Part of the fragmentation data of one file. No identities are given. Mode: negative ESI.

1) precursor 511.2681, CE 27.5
BEGIN PEAKS
- 61.9885, 3
- 64.9959, 3
- 99.8884, 3
- 105.0348, 4
- 132.0223, 6
- 133.0298, 47
- 134.0380, 3
- 147.0451, 6
- 160.0167, 41
- 161.0249, 6
- 161.0607, 4
- 166.8689, 3
- 175.0402, 24
- 177.0197, 12
- 200.0107, 3
- 208.0324, 3
- 331.1537, 6
- 349.0468, 4
- 401.2331, 5
- 456.4317, 3
- 496.2455, 52
- 511.2687, 100
END PEAKS

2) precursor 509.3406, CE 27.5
BEGIN PEAKS
- 59.0139, 96
- 61.9884, 48
- 79.1066, 21
- 139.0425, 22
- 144.8396, 22
- 163.1964, 22
- 210.1433, 25
- 280.2042, 22
- 293.3167, 26
- 326.8758, 28
- 427.9100, 24
- 473.3252, 100
- 474.8228, 26
END PEAKS

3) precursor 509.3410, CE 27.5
BEGIN PEAKS
- 59.0139, 23
- 61.9884, 67
- 92.1077, 13
- 290.1924, 10
- 291.7026, 10
- 319.1415, 11
- 409.3105, 46
- 441.3376, 42
- 471.3040, 100
- 473.3261, 51
- 488.4603, 11
END PEAKS

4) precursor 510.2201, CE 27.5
BEGIN PEAKS
- 59.0140, 4
- 61.9884, 100
END PEAKS

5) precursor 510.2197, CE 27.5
BEGIN PEAKS
- 59.0138, 3
- 61.9883, 100
END PEAKS

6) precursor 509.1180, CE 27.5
BEGIN PEAKS
- 78.9591, 8
- 96.9601, 100
- 150.0323, 6
- 165.0558, 10
END PEAKS

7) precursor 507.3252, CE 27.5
BEGIN PEAKS
- 60.9780, 81
- 88.0458, 78
- 130.1024, 81
- 177.2192, 80
- 189.0725, 89
- 206.0884, 80
- 498.7875, 100
END PEAKS

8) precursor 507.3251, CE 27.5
BEGIN PEAKS
- 50.9254, 38
- 59.0139, 58
- 447.3448, 54
- 471.3456, 100
END PEAKS

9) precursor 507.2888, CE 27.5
BEGIN PEAKS
- 59.0140, 94
- 61.9883, 40
- 471.3071, 28
- 471.3530, 30
- 507.2901, 100
END PEAKS

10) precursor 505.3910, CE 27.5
BEGIN PEAKS
- 53.9805, 15
- 59.0139, 100
- 61.9886, 21
- 232.0229, 19
- 252.7865, 19
- 452.9603, 25
- 469.3318, 86
END PEAKS

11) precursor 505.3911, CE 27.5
BEGIN PEAKS
- 59.0139, 100
- 61.9883, 70
- 114.0790, 13
- 255.2327, 55
- 376.3271, 13
- 469.3320, 26
END PEAKS

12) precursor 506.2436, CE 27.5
BEGIN PEAKS
- 61.9884, 100
END PEAKS

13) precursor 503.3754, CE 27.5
BEGIN PEAKS
- 59.0139, 100
END PEAKS

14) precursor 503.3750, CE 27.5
BEGIN PEAKS
- 59.0139, 100
END PEAKS

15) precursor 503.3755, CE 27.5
BEGIN PEAKS
- 59.0139, 100
END PEAKS

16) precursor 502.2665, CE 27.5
BEGIN PEAKS
- 59.0140, 4
- 61.9884, 100
END PEAKS

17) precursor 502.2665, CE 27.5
BEGIN PEAKS
- 59.0139, 3
- 61.9884, 100
END PEAKS

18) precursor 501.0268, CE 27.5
BEGIN PEAKS
- 59.0138, 100
- 157.0356, 4
- 174.9925, 31
- 201.0258, 34
- 217.0032, 94
- 359.0153, 45
END PEAKS

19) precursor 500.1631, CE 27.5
BEGIN PEAKS
- 61.9884, 100
END PEAKS

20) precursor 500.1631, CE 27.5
BEGIN PEAKS
- 61.9883, 100
END PEAKS

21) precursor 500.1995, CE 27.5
BEGIN PEAKS
- 61.9884, 100
END PEAKS

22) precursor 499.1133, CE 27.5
BEGIN PEAKS
- 78.9591, 3
- 96.9602, 100
END PEAKS

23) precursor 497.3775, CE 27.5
BEGIN PEAKS
- 68.0039, 56
- 269.2500, 100
- 270.2110, 60
- 298.9572, 71
- 461.3661, 69
- 469.3596, 73
- 474.1695, 60
- 477.1260, 73
END PEAKS

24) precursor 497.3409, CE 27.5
BEGIN PEAKS
- 175.0758, 54
- 267.2133, 52
- 278.1833, 46
- 280.3258, 53
- 430.3447, 56
- 461.3626, 100
END PEAKS

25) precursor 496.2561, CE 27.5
BEGIN PEAKS
- 61.9884, 100
END PEAKS

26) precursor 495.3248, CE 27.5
BEGIN PEAKS
- 59.0137, 19
- 61.9883, 91
- 78.9589, 18
- 117.0344, 25
- 145.0296, 100
- 270.1240, 19
END PEAKS

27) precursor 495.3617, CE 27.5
BEGIN PEAKS
- 58.0685, 5
- 59.0862, 5
- 61.0388, 5
- 109.9355, 6
- 117.0350, 9
- 118.9781, 6
- 119.0502, 31
- 142.1454, 6
- 145.0295, 100
- 163.0404, 24
- 248.0257, 6
- 260.0038, 6
- 271.0912, 6
- 313.2395, 12
- 459.2771, 45
END PEAKS

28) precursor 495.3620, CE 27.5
BEGIN PEAKS
- 83.1333, 83
- 92.1013, 89
- 168.0092, 85
- 219.5930, 100
- 253.4892, 88
END PEAKS

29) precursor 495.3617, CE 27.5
BEGIN PEAKS
- 51.5886, 66
- 54.8259, 82
- 63.6151, 64
- 72.7715, 69
- 119.7263, 76
- 121.3300, 77
- 171.8135, 91
- 187.2857, 100
- 196.4620, 83
- 493.0143, 83
END PEAKS

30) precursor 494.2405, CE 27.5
BEGIN PEAKS
- 61.9884, 100
END PEAKS

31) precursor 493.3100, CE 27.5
BEGIN PEAKS
- 59.0139, 100
- 73.0295, 4
END PEAKS

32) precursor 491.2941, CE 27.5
BEGIN PEAKS
- 89.9960, 69
- 101.0613, 63
- 107.9552, 67
- 287.0836, 82
- 388.9979, 71
- 423.0347, 59
- 445.6947, 67
- 488.8254, 70
- 491.2961, 100
END PEAKS

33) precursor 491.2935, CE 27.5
BEGIN PEAKS
- 59.0137, 16
- 90.8891, 7
- 92.1010, 12
- 132.0215, 8
- 133.0295, 32
- 134.0373, 28
- 160.0165, 81
- 161.0241, 6
- 175.0401, 83
- 222.1113, 7
- 315.2542, 14
- 319.1524, 8
- 491.2997, 100
END PEAKS

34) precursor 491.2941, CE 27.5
BEGIN PEAKS
- 59.0140, 100
- 61.9885, 85
- 222.7659, 16
- 431.3127, 30
- 455.3156, 32
- 491.2981, 60
END PEAKS

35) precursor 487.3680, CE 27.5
BEGIN PEAKS
- 59.0139, 25
- 63.0057, 22
- 92.1013, 100
- 129.9896, 28
- 223.2663, 24
- 256.1745, 29
- 432.0105, 28
END PEAKS

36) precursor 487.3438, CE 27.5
BEGIN PEAKS
- 59.0140, 1
- 381.3161, 1
- 393.3170, 1
- 407.2976, 2
- 409.3133, 1
- 423.3296, 1
- 425.3089, 1
- 443.3175, 1
- 487.3451, 100
END PEAKS

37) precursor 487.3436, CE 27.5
BEGIN PEAKS
- 393.3172, 1
- 443.3195, 1
- 457.3356, 1
- 487.3445, 100
END PEAKS

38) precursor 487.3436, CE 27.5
BEGIN PEAKS
- 443.3452, 1
- 487.3437, 100
END PEAKS

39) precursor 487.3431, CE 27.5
BEGIN PEAKS
- 487.3440, 100
END PEAKS

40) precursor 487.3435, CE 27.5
BEGIN PEAKS
- 59.0140, 1
- 115.8952, 1
- 409.3142, 2
- 417.0242, 2
- 425.3039, 2
- 453.3020, 2
- 469.3384, 1
- 487.3475, 100
END PEAKS

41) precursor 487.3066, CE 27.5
BEGIN PEAKS
- 76.0985, 1
- 92.1080, 1
- 145.0300, 1
- 191.0560, 1
- 284.9882, 1
- 451.3283, 1
- 487.3067, 100
END PEAKS

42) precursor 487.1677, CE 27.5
BEGIN PEAKS
- 73.0295, 58
- 99.0089, 7
- 116.9287, 11
- 117.0195, 100
END PEAKS

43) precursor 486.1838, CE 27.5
BEGIN PEAKS
- 61.9883, 100
- 191.0563, 5
END PEAKS

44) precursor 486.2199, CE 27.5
BEGIN PEAKS
- 61.9883, 100
END PEAKS

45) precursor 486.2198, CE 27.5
BEGIN PEAKS
- 61.9884, 100
END PEAKS

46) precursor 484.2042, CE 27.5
BEGIN PEAKS
- 61.9883, 100
- 177.0190, 3
END PEAKS

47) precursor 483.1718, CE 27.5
BEGIN PEAKS
- 60.9931, 18
- 88.9881, 100
- 89.0244, 5
END PEAKS

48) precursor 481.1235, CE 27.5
BEGIN PEAKS
- 78.9591, 5
- 96.9602, 100
END PEAKS

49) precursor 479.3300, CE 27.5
BEGIN PEAKS
- 59.0140, 100
- 61.9884, 82
- 135.1118, 65
- 205.9870, 72
- 263.7036, 65
- 450.7867, 83
END PEAKS

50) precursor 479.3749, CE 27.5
BEGIN PEAKS
- 59.0139, 100
END PEAKS

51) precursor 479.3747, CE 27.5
BEGIN PEAKS
- 59.0138, 100
END PEAKS

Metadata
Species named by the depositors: Crataegus pinnatifida
Instrument: Q Exactive
Title: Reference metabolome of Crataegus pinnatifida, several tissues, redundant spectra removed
